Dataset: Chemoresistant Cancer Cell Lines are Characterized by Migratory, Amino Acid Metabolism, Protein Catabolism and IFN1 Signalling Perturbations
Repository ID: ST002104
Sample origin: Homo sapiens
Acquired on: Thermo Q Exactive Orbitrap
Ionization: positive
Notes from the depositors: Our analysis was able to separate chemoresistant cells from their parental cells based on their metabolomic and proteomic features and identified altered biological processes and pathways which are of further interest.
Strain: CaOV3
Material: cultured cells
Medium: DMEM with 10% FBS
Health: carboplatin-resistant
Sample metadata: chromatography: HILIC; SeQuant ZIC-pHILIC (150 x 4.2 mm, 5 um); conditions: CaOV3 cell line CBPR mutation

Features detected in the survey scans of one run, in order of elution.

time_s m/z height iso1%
523 550.1969 1.1e6 -
523 175.0537 9.1e5 -
524 220.1358 1.7e6 -
524 144.9667 1.3e6 -
524 409.1746 9.2e5 -
525 301.0358 2.7e6 -
525 391.9668 2.1e6 -
526 91.0548 2.7e6 -
526 398.1742 1.4e6 -
526 140.0706 1.3e6 -
526 91.0516 1.3e6 -
526 88.2781 1.2e6 -
526 415.0388 1.1e6 -
526 276.1266 1.1e6 -
526 743.1802 9.4e5 -
526 331.1084 9.2e5 -
527 335.1059 5.5e6 19
527 134.1177 4.6e6 -
527 564.2042 2.7e6 -
527 138.0663 2.3e6 -
527 389.9678 2.1e6 -
527 480.8997 2.0e6 -
527 180.0769 1.8e6 -
527 478.9012 1.6e6 -
527 377.0957 1.0e6 -
528 160.0424 4.8e6 -
528 376.1011 2.9e6 -
528 162.9845 1.2e6 -
529 356.1150 2.4e6 -
529 456.1795 1.2e6 -
529 212.1286 8.9e5 -
530 144.9599 1.1e6 -
531 523.2231 1.5e6 -
531 222.0794 1.1e6 -
531 173.1285 2.6e6 -
531 391.0728 2.1e6 26
531 215.1391 1.6e6 -
531 221.0922 1.4e6 -
531 397.0806 1.1e6 -
531 383.2173 9.8e5 -
532 370.1544 2.1e6 -
532 586.1865 1.3e6 -
532 212.0742 1.1e6 -
532 391.2840 1.1e6 -
532 212.1162 9.8e5 -
532 136.0757 9.6e5 -
533 144.9978 1.8e6 -
533 145.0057 1.0e6 -
533 215.1030 9.7e5 -
533 146.9966 8.9e5 -
534 218.1028 1.5e6 -
534 214.1000 1.4e6 -
535 257.1502 1.5e6 -
535 178.0534 9.4e5 -
536 166.0499 3.2e6 -
536 238.0743 1.6e6 -
536 296.1339 9.4e5 -
537 152.0568 2.0e6 -
537 104.0708 1.8e6 -
539 188.0555 4.7e6 -
539 112.0871 3.4e6 -
539 250.1399 9.2e5 -
540 298.1144 5.3e6 16
540 329.1425 3.0e6 -
540 227.0640 2.6e6 -
540 95.0605 1.3e6 -
541 123.9645 1.5e6 -
541 206.0855 1.5e6 -
541 312.1056 1.5e6 -
541 210.0763 9.1e5 -
542 350.1209 5.4e6 -
542 320.0967 9.6e5 -
543 133.0690 1.7e6 -
543 285.8167 1.5e6 -
543 147.9776 1.4e6 -
543 146.9683 1.1e6 -
544 128.0708 2.8e6 -
544 192.1385 2.1e6 -
545 237.0868 4.1e6 -
545 145.9794 3.3e6 -
545 351.1241 1.2e6 -
545 190.1076 8.8e5 -
546 90.0551 4.3e6 -
546 86.0601 3.6e6 -
546 176.0706 1.5e6 -
546 212.0787 8.9e5 -
546 466.1753 8.7e5 -
548 186.0762 2.1e6 -
548 150.1125 1.9e6 -
548 184.0969 1.9e6 -
548 191.0777 1.1e6 -
549 141.1136 2.7e6 -
549 139.0423 1.8e6 -
549 351.2502 1.2e6 -
550 156.0656 2.3e6 -
550 144.9605 2.1e6 -
550 146.9589 9.8e5 -
551 192.0867 5.4e6 -
551 138.0550 1.3e6 -
551 355.9182 1.3e6 -
551 357.9163 1.2e6 -
551 145.0010 2.0e6 -
551 314.8921 9.8e5 -
553 316.8899 9.8e5 -
554 446.8496 1.3e6 -
554 445.1655 9.4e5 -
555 174.0762 2.4e6 -
555 106.0864 9.5e5 -
555 113.4528 9.2e5 -
555 167.0757 9.0e5 -
556 114.0835 3.9e6 -
556 349.2646 3.1e6 58
556 214.0643 1.9e6 -
556 194.1177 1.4e6 -
556 210.8989 1.1e6 -
556 144.9363 9.0e5 -
557 326.1571 1.4e6 -
557 227.6772 1.4e6 -
557 186.1239 1.0e6 -
557 444.8518 8.9e5 -
558 279.1311 4.3e6 -
558 394.8797 3.7e6 -
558 398.8759 2.4e6 -
558 175.9878 2.4e6 -
558 485.8109 1.9e6 -
558 487.2950 1.4e6 -
558 227.1020 1.2e6 -
558 152.0221 9.0e5 -
559 396.8778 5.4e6 -
559 114.1001 3.7e6 -
559 249.1070 1.6e6 -
559 487.8093 1.4e6 -
559 402.1054 1.1e6 -
559 177.9861 1.0e6 -
560 309.9436 1.6e6 -
560 120.1020 1.3e6 -
560 483.8126 1.2e6 -
561 340.2368 3.8e6 -
561 158.1177 3.5e6 -
561 86.0713 1.5e6 -
561 290.0507 5.5e6 -
561 486.2922 4.6e6 -
561 339.1409 2.7e6 -
561 407.2134 1.6e6 -
562 144.9977 1.3e6 -
562 324.8256 8.7e5 -
563 170.0924 1.0e6 -
563 217.0041 1.0e6 -
563 257.1502 9.7e5 -
564 144.0657 5.1e6 -
564 121.9663 3.3e6 -
564 250.0513 1.6e6 -
564 462.3495 1.2e6 -
565 226.0824 3.1e6 -
565 146.9683 1.0e6 -
565 279.1450 1.0e6 -
566 145.0052 1.9e6 -
566 175.1192 9.8e5 -
567 328.0959 1.8e6 -
567 445.1648 1.3e6 -
568 174.0221 4.5e6 -
568 208.0639 2.9e6 -
568 237.0868 1.8e6 -
569 298.1145 3.5e6 -
569 180.1018 2.8e6 -
569 335.1060 2.2e6 -
569 132.9647 1.3e6 -
569 100.0395 1.1e6 -
569 205.0642 9.6e5 -
570 378.1772 1.8e6 -
570 166.1448 2.3e6 -
570 144.9941 2.2e6 -
570 192.0692 1.3e6 -
570 758.5679 1.3e6 -
570 241.0799 1.2e6 -
571 276.1442 3.1e6 -
571 145.0016 1.8e6 -
571 201.0872 1.1e6 -
572 194.0850 1.3e6 -
572 144.9606 1.1e6 -
572 312.1117 9.0e5 -
574 167.1739 1.9e6 -
574 732.5526 1.1e6 -
575 120.0657 3.6e6 -
575 478.1468 2.4e6 -
575 476.3293 9.7e5 -
576 91.0539 4.2e6 -
576 267.0589 2.4e6 -
576 120.0927 2.4e6 -
576 210.1123 1.2e6 -
576 317.1401 1.0e6 -
577 255.0187 2.6e6 -
577 166.1260 2.2e6 -
577 333.1712 1.1e6 -
577 204.0418 9.3e5 -
578 454.1198 3.5e6 -
578 120.0692 2.4e6 -
578 432.1366 1.4e6 -
578 113.0346 1.2e6 -
579 166.0343 4.8e6 -
